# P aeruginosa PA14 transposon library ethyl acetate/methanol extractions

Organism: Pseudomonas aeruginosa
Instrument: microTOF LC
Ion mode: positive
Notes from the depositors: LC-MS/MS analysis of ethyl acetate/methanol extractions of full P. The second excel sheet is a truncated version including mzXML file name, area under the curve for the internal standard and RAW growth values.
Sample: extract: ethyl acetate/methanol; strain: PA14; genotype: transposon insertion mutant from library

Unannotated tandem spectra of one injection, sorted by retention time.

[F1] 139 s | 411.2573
153.102: 1000, 169.133: 873, 298.176: 697, 215.137: 677, 181.097: 390, 170.136: 155, 305.129: 155, 130.049: 151, 98.098: 147, 125.110: 147

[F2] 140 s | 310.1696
244.164: 1000, 217.131: 471, 147.113: 394, 70.065: 256, 120.082: 207, 245.162: 194, 226.155: 158, 104.052: 148, 300.171: 145, 130.088: 140

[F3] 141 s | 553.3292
230.112: 1000, 244.128: 769, 229.155: 633, 212.103: 328, 211.143: 316, 245.118: 214, 183.147: 171, 231.115: 161, 309.141: 150, 213.089: 144

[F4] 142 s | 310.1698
244.165: 1000, 147.112: 508, 217.133: 300, 120.081: 264, 130.087: 176, 70.065: 173, 84.081: 167, 300.169: 167, 104.053: 145, 129.104: 133

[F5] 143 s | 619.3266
244.167: 1000, 376.171: 261, 391.231: 239, 120.082: 230, 488.289: 191, 245.138: 189, 619.333: 161, 229.106: 160, 201.105: 155, 104.053: 150

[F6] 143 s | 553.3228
229.156: 1000, 212.104: 669, 244.131: 603, 211.147: 503, 440.247: 364, 343.194: 275, 309.146: 205, 245.120: 190, 183.149: 183, 325.191: 175

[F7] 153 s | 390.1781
349.149: 1000, 345.666: 955, 272.131: 919, 300.139: 624, 271.124: 476, 346.173: 389, 252.096: 334, 115.048: 235, 203.071: 228, 251.129: 212

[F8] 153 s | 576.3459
223.156: 1000, 251.149: 813, 211.145: 688, 183.146: 501, 326.207: 295, 178.133: 247, 252.151: 222, 263.133: 192, 229.159: 152, 116.073: 130

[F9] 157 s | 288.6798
110.071: 1000, 223.156: 651, 178.136: 344, 224.158: 162, 251.153: 109, 95.063: 84, 233.139: 77, 260.226: 77, 177.073: 70, 206.127: 68

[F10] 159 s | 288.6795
110.072: 1000, 223.155: 685, 178.133: 634, 251.151: 207, 116.072: 133, 206.128: 126, 224.161: 88, 179.136: 73, 93.043: 58, 83.060: 51

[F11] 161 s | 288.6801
110.071: 1000, 178.134: 683, 223.156: 617, 251.149: 126, 116.072: 111, 95.062: 108, 86.094: 72, 224.158: 65, 206.131: 63, 70.068: 58

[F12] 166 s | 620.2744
217.131: 1000, 245.123: 367, 233.092: 257, 263.133: 242, 246.130: 213, 167.079: 191, 218.131: 183, 183.146: 181, 360.190: 178, 261.089: 169

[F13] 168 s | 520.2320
475.726: 1000, 391.680: 469, 476.224: 432, 439.196: 359, 422.209: 306, 430.173: 256, 512.216: 236, 359.675: 206, 360.183: 203, 302.150: 189

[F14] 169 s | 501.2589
230.112: 1000, 183.147: 390, 337.224: 385, 213.087: 322, 155.081: 306, 229.096: 209, 136.073: 187, 233.129: 165, 240.172: 158, 261.125: 151

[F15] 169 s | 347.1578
310.152: 1000, 272.139: 874, 301.152: 862, 136.076: 853, 119.052: 433, 319.145: 336, 91.055: 332, 324.149: 307, 323.132: 302, 237.104: 294

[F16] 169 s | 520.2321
475.727: 1000, 476.227: 617, 394.194: 429, 391.681: 347, 511.713: 216, 392.184: 197, 477.228: 182, 422.197: 167, 381.187: 137, 463.220: 135

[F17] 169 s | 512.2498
217.134: 1000, 136.073: 883, 502.256: 485, 359.203: 346, 233.131: 312, 261.119: 287, 137.076: 269, 218.138: 213, 230.112: 207, 120.078: 204

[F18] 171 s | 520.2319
475.727: 1000, 391.682: 326, 476.227: 307, 394.196: 254, 136.078: 247, 394.694: 237, 463.224: 220, 381.673: 218, 511.728: 203, 272.137: 177

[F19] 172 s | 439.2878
183.148: 1000, 211.146: 956, 326.208: 513, 229.151: 332, 86.096: 236, 400.151: 140, 114.093: 136, 348.022: 133, 390.671: 129, 362.146: 122

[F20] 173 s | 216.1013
198.090: 1000, 199.095: 551, 159.069: 363, 184.073: 357, 170.061: 277, 186.056: 191, 183.070: 166, 172.071: 149, 154.065: 143, 162.057: 123

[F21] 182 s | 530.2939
229.152: 1000, 155.080: 313, 127.086: 215, 120.079: 196, 156.081: 160, 484.721: 156, 371.730: 149, 132.100: 135, 489.236: 135, 284.251: 127

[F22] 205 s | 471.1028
247.047: 1000, 207.049: 273, 253.044: 140, 225.064: 111, 248.051: 101, 219.011: 94, 270.075: 84, 208.059: 74, 292.140: 72, 250.186: 69

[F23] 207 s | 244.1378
159.068: 1000, 158.059: 742, 172.073: 401, 183.067: 343, 162.054: 337, 184.068: 322, 197.082: 283, 160.072: 261, 198.086: 258, 216.099: 255

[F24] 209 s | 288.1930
270.181: 1000, 159.072: 302, 271.193: 260, 286.185: 131, 158.062: 107, 195.965: 97, 160.071: 80, 244.928: 80, 185.899: 75, 175.063: 73

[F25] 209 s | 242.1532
159.067: 1000, 172.071: 318, 184.070: 295, 160.067: 172, 185.079: 158, 242.153: 149, 176.073: 138, 158.059: 123, 239.929: 115, 130.067: 109

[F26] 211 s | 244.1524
159.068: 1000, 185.083: 398, 172.074: 366, 184.074: 298, 156.079: 245, 175.067: 239, 198.088: 199, 212.109: 177, 160.074: 158, 158.060: 155

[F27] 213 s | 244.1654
244.166: 1000, 159.067: 234, 172.075: 104, 185.080: 99, 160.069: 83, 186.085: 77, 146.056: 55, 158.059: 53, 175.066: 52, 147.057: 36

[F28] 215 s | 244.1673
244.169: 1000, 159.067: 610, 172.073: 165, 186.087: 120, 184.076: 88, 160.070: 77, 175.062: 62, 242.156: 56, 168.088: 55, 188.069: 52

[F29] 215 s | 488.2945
488.297: 1000, 470.567: 172, 260.167: 165, 346.821: 122, 211.001: 118, 305.838: 115, 314.859: 115, 471.286: 108, 257.109: 104, 376.118: 104

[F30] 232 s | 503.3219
244.169: 1000, 260.161: 576, 242.152: 173, 245.171: 140, 261.174: 121, 313.849: 103, 258.144: 76, 351.347: 74, 146.054: 70, 485.325: 70

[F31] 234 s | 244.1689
244.170: 1000, 159.068: 468, 184.076: 201, 242.154: 170, 172.076: 158, 185.080: 104, 175.061: 61, 173.079: 57, 158.061: 53, 186.085: 48

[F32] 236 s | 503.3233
244.168: 1000, 260.163: 592, 245.173: 194, 261.165: 105, 159.068: 57

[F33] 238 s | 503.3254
244.169: 1000, 260.164: 788, 245.169: 361, 261.164: 318, 247.893: 120, 186.090: 103, 415.827: 95, 451.219: 95, 265.995: 92, 241.214: 90

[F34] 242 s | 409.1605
409.160: 1000, 313.205: 84, 178.040: 82, 407.167: 79, 277.138: 73, 290.116: 73, 333.851: 73, 98.978: 66, 376.896: 63, 267.066: 61

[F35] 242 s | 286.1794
286.179: 1000, 198.097: 308, 175.062: 254, 184.074: 254, 159.068: 212, 212.105: 170, 172.077: 168, 146.059: 145, 158.062: 145, 188.069: 145

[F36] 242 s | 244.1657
244.165: 1000, 186.054: 242, 172.071: 216, 159.071: 214, 175.060: 171, 188.069: 116, 190.921: 102, 146.054: 95, 153.100: 76, 199.920: 74

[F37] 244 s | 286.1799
286.177: 1000, 184.075: 297, 198.091: 280, 159.068: 206, 172.073: 201, 183.070: 199, 175.066: 180, 212.103: 162, 158.061: 140, 162.057: 125

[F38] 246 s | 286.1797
286.180: 1000, 184.074: 408, 198.091: 330, 159.065: 171, 175.062: 167, 162.053: 164, 172.076: 133, 226.121: 129, 185.080: 121, 158.058: 116

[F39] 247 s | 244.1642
244.168: 1000, 186.056: 352, 159.068: 246, 172.075: 179, 147.065: 174, 242.145: 166, 187.065: 106, 158.045: 96, 162.118: 96, 188.060: 78

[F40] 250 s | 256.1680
186.057: 1000, 175.063: 531, 159.067: 490, 256.167: 369, 172.081: 357, 184.073: 355, 176.064: 302, 173.086: 218, 146.060: 204, 198.089: 173

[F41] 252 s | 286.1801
286.179: 1000, 184.074: 522, 198.091: 423, 159.068: 359, 162.056: 181, 175.061: 168, 183.068: 163, 186.062: 143, 172.074: 130, 185.081: 130

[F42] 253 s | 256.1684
175.063: 1000, 186.055: 998, 184.077: 633, 159.069: 430, 188.073: 389, 256.166: 377, 172.074: 336, 146.057: 268, 147.065: 209, 185.082: 207

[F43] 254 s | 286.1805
286.181: 1000, 198.092: 451, 184.076: 412, 159.067: 285, 172.075: 167, 199.095: 138, 185.081: 108, 183.066: 101, 158.060: 98, 175.064: 96

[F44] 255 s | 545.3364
286.180: 1000, 287.184: 148, 288.195: 134, 270.187: 54, 260.167: 45, 272.202: 31

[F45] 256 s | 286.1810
286.181: 1000, 198.091: 448, 184.076: 397, 159.068: 324, 162.054: 169, 183.069: 169, 185.082: 158, 172.074: 139, 158.061: 125, 199.096: 119

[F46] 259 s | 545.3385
286.181: 1000, 287.182: 140, 272.199: 125, 288.196: 120, 270.189: 69, 273.199: 47, 198.092: 32

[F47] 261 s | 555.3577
286.180: 1000, 270.186: 525, 272.200: 259, 287.187: 139, 271.187: 91, 284.199: 60, 289.206: 47, 450.963: 39, 285.209: 38, 288.196: 38

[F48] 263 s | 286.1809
286.181: 1000, 159.068: 520, 198.091: 427, 184.075: 339, 162.055: 241, 172.074: 225, 186.086: 191, 158.060: 174, 183.069: 141, 284.201: 135

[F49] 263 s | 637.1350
536.089: 1000, 260.163: 958, 294.946: 342, 289.004: 257, 261.165: 246, 295.936: 243, 175.063: 240, 276.933: 240, 537.087: 186, 559.163: 153

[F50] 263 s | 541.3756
270.186: 1000, 272.202: 586, 271.190: 242, 273.202: 73, 286.183: 50, 185.083: 31

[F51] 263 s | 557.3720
286.182: 1000, 270.185: 923, 272.199: 901, 288.195: 427, 287.183: 153, 271.189: 143, 284.204: 131, 289.206: 105, 273.199: 94, 285.206: 75

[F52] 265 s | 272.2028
272.203: 1000, 270.187: 385, 159.069: 309, 184.077: 292, 172.076: 211, 185.082: 166, 160.072: 62, 186.090: 58, 173.082: 39, 168.081: 33

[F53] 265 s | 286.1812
286.182: 1000, 159.068: 652, 198.091: 477, 184.075: 443, 162.055: 224, 172.075: 189, 186.086: 179, 183.068: 175, 185.081: 156, 158.060: 154

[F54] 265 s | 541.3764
270.185: 1000, 272.200: 868, 273.205: 171, 271.190: 168, 286.180: 62

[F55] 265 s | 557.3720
286.180: 1000, 270.185: 878, 272.200: 723, 288.195: 366, 271.186: 229, 287.182: 204, 273.201: 81, 289.199: 53, 284.195: 48

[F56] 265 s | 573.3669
286.180: 1000, 288.196: 404, 287.181: 271, 289.195: 33

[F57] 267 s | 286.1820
286.180: 1000, 159.068: 598, 198.091: 535, 184.075: 427, 162.056: 216, 172.075: 192, 183.068: 172, 185.081: 172, 186.087: 167, 158.059: 165

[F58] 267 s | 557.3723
286.180: 1000, 272.200: 845, 288.195: 736, 270.187: 728, 287.183: 208, 289.197: 187, 271.187: 123, 273.205: 116, 274.202: 63, 159.071: 53

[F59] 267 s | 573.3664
286.180: 1000, 288.196: 529, 287.183: 187, 289.195: 92

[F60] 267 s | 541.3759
270.185: 1000, 272.200: 807, 271.189: 253, 273.207: 96, 286.181: 70

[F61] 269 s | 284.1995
159.066: 1000, 184.076: 771, 284.200: 748, 198.091: 708, 185.082: 439, 186.060: 395, 162.055: 388, 172.075: 281, 175.063: 274, 212.105: 234

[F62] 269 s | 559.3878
288.194: 1000, 272.200: 986, 270.186: 700, 289.197: 183, 271.188: 154, 273.203: 149, 286.181: 91, 287.184: 44, 159.065: 34

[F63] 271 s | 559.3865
288.195: 1000, 272.201: 916, 270.185: 867, 273.205: 183, 289.195: 156, 271.190: 152, 292.164: 80, 172.072: 57, 284.198: 56, 285.208: 52

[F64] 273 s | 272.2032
272.203: 1000, 159.069: 331, 172.076: 220, 270.186: 215, 184.076: 204, 185.082: 117, 160.072: 57, 186.089: 53, 173.081: 51, 168.081: 33

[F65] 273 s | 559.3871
288.195: 1000, 272.200: 979, 270.186: 408, 273.204: 199, 289.200: 149, 271.188: 95

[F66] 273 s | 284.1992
159.067: 1000, 175.063: 475, 184.075: 375, 198.088: 371, 162.056: 364, 172.074: 194, 284.199: 175, 158.055: 156, 185.083: 153, 212.106: 136

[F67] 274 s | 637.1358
536.091: 1000, 260.164: 846, 294.932: 466, 276.925: 333, 537.089: 287, 274.936: 283, 258.137: 229, 289.010: 183, 333.990: 183, 293.940: 161

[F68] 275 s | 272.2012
272.201: 1000, 159.067: 329, 270.185: 287, 184.076: 211, 172.074: 178, 185.080: 129, 175.062: 72, 186.086: 55, 173.081: 53, 160.070: 50

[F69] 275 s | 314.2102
314.212: 1000, 159.065: 563, 184.072: 533, 172.078: 477, 185.083: 203, 160.073: 182, 216.098: 161, 312.196: 131, 196.074: 128, 183.069: 124

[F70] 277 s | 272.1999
272.200: 1000, 270.185: 427, 159.067: 382, 184.076: 272, 172.076: 202, 175.062: 189, 185.081: 154, 186.089: 130, 173.077: 61, 188.068: 52

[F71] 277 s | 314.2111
314.211: 1000, 159.067: 515, 184.074: 467, 172.075: 330, 160.071: 225, 185.081: 181, 175.063: 171, 188.071: 159, 198.092: 158, 196.074: 152

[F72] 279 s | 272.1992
272.200: 1000, 159.066: 353, 270.185: 330, 184.075: 251, 172.074: 174, 185.081: 151, 175.064: 140, 186.086: 56, 160.070: 55, 173.079: 44

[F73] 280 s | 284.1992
284.198: 1000, 175.064: 844, 186.056: 710, 184.077: 593, 198.090: 503, 172.075: 402, 146.058: 375, 185.082: 351, 162.054: 241, 159.070: 234

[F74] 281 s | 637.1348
536.083: 1000, 260.164: 916, 294.941: 628, 276.929: 460, 289.008: 415, 333.990: 378, 537.086: 366, 175.063: 216, 538.088: 213, 261.172: 185

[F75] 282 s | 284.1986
175.061: 1000, 284.200: 970, 186.055: 672, 184.076: 551, 159.065: 460, 172.073: 432, 185.083: 364, 146.059: 359, 174.052: 225, 200.073: 224

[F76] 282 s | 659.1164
281.140: 1000, 197.046: 324, 282.145: 131, 252.095: 111, 347.177: 101, 367.242: 78, 211.064: 72, 198.050: 66, 534.153: 66, 659.111: 59

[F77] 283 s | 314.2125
314.211: 1000, 159.067: 536, 184.075: 304, 172.075: 266, 175.062: 139, 162.053: 138, 160.073: 118, 158.058: 117, 185.079: 116, 198.090: 103

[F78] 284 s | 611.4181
298.215: 1000, 314.211: 590, 296.199: 306, 315.217: 213, 312.197: 150, 299.212: 137, 162.053: 54, 324.105: 50, 185.074: 45, 364.160: 45

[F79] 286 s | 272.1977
272.198: 1000, 159.066: 414, 184.075: 318, 270.184: 283, 175.064: 272, 185.079: 175, 172.075: 161, 186.082: 117, 188.070: 51, 147.067: 49

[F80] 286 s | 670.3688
381.260: 1000, 315.103: 513, 171.137: 310, 537.212: 296, 85.029: 271, 503.240: 260, 227.025: 222, 317.128: 222, 409.175: 208, 153.129: 186

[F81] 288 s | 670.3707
381.259: 1000, 315.106: 869, 391.161: 353, 263.040: 351, 317.131: 329, 503.247: 327, 527.320: 309, 409.172: 301, 185.012: 246, 171.134: 235

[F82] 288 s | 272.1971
272.200: 1000, 270.184: 411, 159.067: 401, 175.063: 343, 184.077: 305, 172.076: 253, 185.082: 196, 160.070: 105, 173.080: 105, 187.090: 65

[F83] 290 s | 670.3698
381.258: 1000, 315.105: 729, 527.319: 471, 263.044: 382, 503.247: 379, 409.170: 301, 129.054: 286, 537.221: 272, 211.129: 249, 543.285: 220

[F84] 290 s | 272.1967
272.199: 1000, 270.184: 516, 159.068: 385, 175.062: 344, 184.076: 227, 172.074: 210, 185.083: 127, 186.064: 104, 147.067: 103, 188.067: 94

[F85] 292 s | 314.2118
314.210: 1000, 159.067: 227, 172.074: 201, 198.090: 132, 162.052: 114, 184.074: 105, 160.072: 99, 296.199: 89, 175.059: 82, 158.060: 78

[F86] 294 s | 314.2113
314.212: 1000, 159.067: 191, 172.073: 171, 198.091: 157, 184.076: 146, 312.224: 90, 186.086: 81, 185.083: 75, 183.065: 73, 175.062: 72

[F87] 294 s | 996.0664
689.343: 1000, 690.344: 364, 129.054: 250, 245.027: 200, 153.128: 187, 171.135: 185, 409.179: 172, 263.040: 169, 171.065: 161, 85.029: 157

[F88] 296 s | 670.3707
381.260: 1000, 315.105: 506, 527.318: 362, 85.025: 317, 543.282: 269, 503.248: 200, 245.030: 178, 239.091: 171, 263.043: 160, 555.228: 137

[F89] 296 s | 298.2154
298.217: 1000, 184.077: 368, 159.067: 346, 296.201: 181, 172.074: 157, 185.080: 89, 211.095: 82, 210.092: 75, 173.082: 72, 183.069: 65

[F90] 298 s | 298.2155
298.217: 1000, 159.067: 422, 184.074: 248, 172.076: 182, 296.202: 143, 186.091: 113, 185.081: 98, 211.096: 88, 198.091: 84, 210.091: 66

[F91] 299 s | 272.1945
184.073: 1000, 270.184: 829, 185.082: 606, 172.077: 438, 186.055: 401, 159.068: 331, 188.067: 301, 175.062: 282, 202.089: 137, 214.955: 137

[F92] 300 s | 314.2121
314.212: 1000, 198.091: 195, 159.067: 178, 184.075: 178, 175.062: 138, 172.076: 127, 312.231: 122, 183.067: 61, 162.053: 61, 185.081: 59

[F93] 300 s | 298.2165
298.217: 1000, 159.067: 293, 184.076: 205, 172.074: 151, 185.082: 140, 186.091: 101, 198.090: 37, 173.081: 35, 168.080: 30, 160.072: 20

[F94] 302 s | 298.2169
298.217: 1000, 184.075: 271, 159.068: 262, 185.082: 172, 172.075: 157, 186.090: 58, 168.080: 37, 173.083: 29, 160.072: 29, 198.092: 26

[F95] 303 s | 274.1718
272.199: 1000, 175.064: 797, 159.067: 483, 172.073: 276, 176.066: 226, 146.058: 207, 188.069: 207, 228.100: 194, 198.096: 185, 174.049: 163

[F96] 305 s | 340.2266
340.225: 1000, 196.074: 457, 198.093: 362, 184.073: 336, 172.071: 308, 186.049: 216, 159.070: 171, 238.118: 171, 185.075: 149, 171.060: 111

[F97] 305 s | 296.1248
184.074: 1000, 185.082: 787, 159.066: 352, 172.074: 313, 186.092: 182, 168.082: 161, 198.091: 106, 173.084: 86, 160.077: 82, 199.096: 52

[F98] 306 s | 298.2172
298.218: 1000, 184.076: 329, 159.069: 215, 185.082: 194, 172.075: 148, 186.089: 64, 168.081: 39, 173.081: 35, 198.090: 28, 160.074: 19

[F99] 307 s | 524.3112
381.261: 1000, 357.186: 499, 211.131: 364, 305.131: 176, 245.039: 158, 227.100: 141, 329.140: 111, 397.234: 107, 245.116: 103, 179.025: 101

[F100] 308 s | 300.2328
300.233: 1000, 298.218: 312, 159.068: 203, 172.075: 125, 184.075: 99, 185.082: 81, 186.091: 35, 160.071: 31, 173.081: 30, 168.081: 20
